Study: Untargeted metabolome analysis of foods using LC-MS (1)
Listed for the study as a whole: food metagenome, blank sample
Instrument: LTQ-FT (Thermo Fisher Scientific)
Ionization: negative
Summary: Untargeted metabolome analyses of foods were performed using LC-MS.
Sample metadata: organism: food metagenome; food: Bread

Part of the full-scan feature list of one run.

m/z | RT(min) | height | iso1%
817.563 | 102.56 | 1.7e4 | 53
443.302 | 102.56 | 1.7e4 | 27
790.600 | 102.56 | 9.4e3 | -
863.532 | 102.56 | 9.3e3 | -
861.517 | 102.56 | 6.7e3 | 44
532.300 | 102.61 | 2.0e4 | -
1034.679 | 102.61 | 8.8e3 | 46
613.865 | 102.61 | 7.1e3 | -
690.598 | 102.61 | 7.0e3 | -
905.580 | 102.65 | 1.1e4 | 45
811.339 | 102.70 | 4.1e4 | 36
429.245 | 102.70 | 1.2e4 | 22
549.272 | 102.70 | 8.9e3 | -
1284.696 | 102.70 | 7.8e3 | 73
453.287 | 102.70 | 6.4e3 | -
360.268 | 102.74 | 1.4e4 | 21
465.264 | 102.74 | 7.6e3 | -
397.255 | 102.78 | 3.5e4 | 18
701.479 | 102.78 | 2.8e4 | 42
444.246 | 102.78 | 2.4e4 | -
699.463 | 102.78 | 2.0e4 | 40
575.322 | 102.78 | 1.5e4 | 22
411.235 | 102.78 | 1.1e4 | 23
443.225 | 102.78 | 1.0e4 | 16
709.492 | 102.78 | 7.5e3 | 54
711.508 | 102.78 | 6.4e3 | 47
446.243 | 102.83 | 8.5e3 | -
905.407 | 102.87 | 8.6e3 | 41
574.329 | 102.87 | 7.0e3 | -
1126.708 | 102.87 | 7.0e3 | 59
587.382 | 102.87 | 6.7e3 | -
877.549 | 102.87 | 6.6e3 | 57
667.349 | 102.91 | 3.6e4 | 31
398.292 | 102.91 | 2.2e4 | 20
623.337 | 102.91 | 8.6e3 | -
613.844 | 102.91 | 8.6e3 | -
455.281 | 102.91 | 8.0e3 | -
823.525 | 102.95 | 8.2e3 | 52
587.361 | 102.95 | 8.0e3 | 41
557.316 | 102.95 | 7.1e3 | -
1163.738 | 102.99 | 8.3e3 | 70
558.326 | 102.99 | 7.3e3 | -
595.291 | 102.99 | 7.3e3 | 31
1189.716 | 103.03 | 4.1e4 | 63
593.312 | 103.03 | 4.1e4 | 25
1052.672 | 103.03 | 4.0e4 | 49
354.302 | 103.03 | 2.3e4 | 19
947.600 | 103.03 | 9.4e3 | 57
613.834 | 103.03 | 9.0e3 | -
552.452 | 103.03 | 6.4e3 | -
863.395 | 103.07 | 2.0e4 | 38
620.331 | 103.07 | 1.0e4 | -
479.279 | 103.07 | 9.6e3 | 31
789.202 | 103.07 | 6.4e3 | -
1145.653 | 103.11 | 3.8e4 | 62
690.561 | 103.11 | 9.6e3 | -
983.577 | 103.20 | 3.8e4 | 52
993.605 | 103.20 | 1.6e4 | 51
501.285 | 103.20 | 7.7e3 | -
995.584 | 103.24 | 4.3e4 | 62
855.551 | 103.24 | 2.6e4 | 53
589.449 | 103.24 | 2.4e4 | -
844.510 | 103.24 | 7.6e3 | -
645.268 | 103.24 | 6.8e3 | -
527.288 | 103.28 | 2.2e4 | 30
605.444 | 103.28 | 1.8e4 | 37
641.421 | 103.28 | 6.6e3 | -
471.297 | 103.32 | 1.5e4 | 33
755.529 | 103.32 | 7.8e3 | 42
697.447 | 103.32 | 7.5e3 | 50
633.292 | 103.32 | 6.6e3 | -
577.361 | 103.36 | 2.4e4 | 22
1119.673 | 103.36 | 1.6e4 | 68
589.314 | 103.36 | 1.4e4 | 31
991.582 | 103.36 | 1.0e4 | 53
725.487 | 103.41 | 1.8e4 | 45
517.262 | 103.41 | 1.2e4 | -
1065.534 | 103.45 | 1.5e4 | 54
607.459 | 103.45 | 1.3e4 | 37
971.601 | 103.45 | 1.2e4 | 52
1034.594 | 103.49 | 9.6e3 | -
380.318 | 103.49 | 9.2e3 | -
1089.699 | 103.53 | 2.0e4 | 71
1052.673 | 103.57 | 2.8e4 | 59
620.331 | 103.61 | 2.1e4 | 24
965.613 | 103.61 | 9.2e3 | 46
111.468 | 103.66 | 8.9e3 | -
1153.636 | 103.66 | 8.1e3 | 50
613.838 | 103.66 | 8.1e3 | -
869.513 | 103.66 | 6.9e3 | 57
1071.680 | 103.70 | 1.7e4 | 59
615.294 | 103.70 | 1.3e4 | 32
690.570 | 103.70 | 8.8e3 | -
513.335 | 103.74 | 1.8e4 | 32
811.340 | 103.74 | 1.2e4 | 41
1035.572 | 103.79 | 2.8e4 | 50
843.507 | 103.79 | 1.5e4 | -
589.449 | 103.83 | 3.2e4 | 37
683.344 | 103.83 | 1.0e4 | 26
1065.535 | 103.88 | 1.2e4 | 58
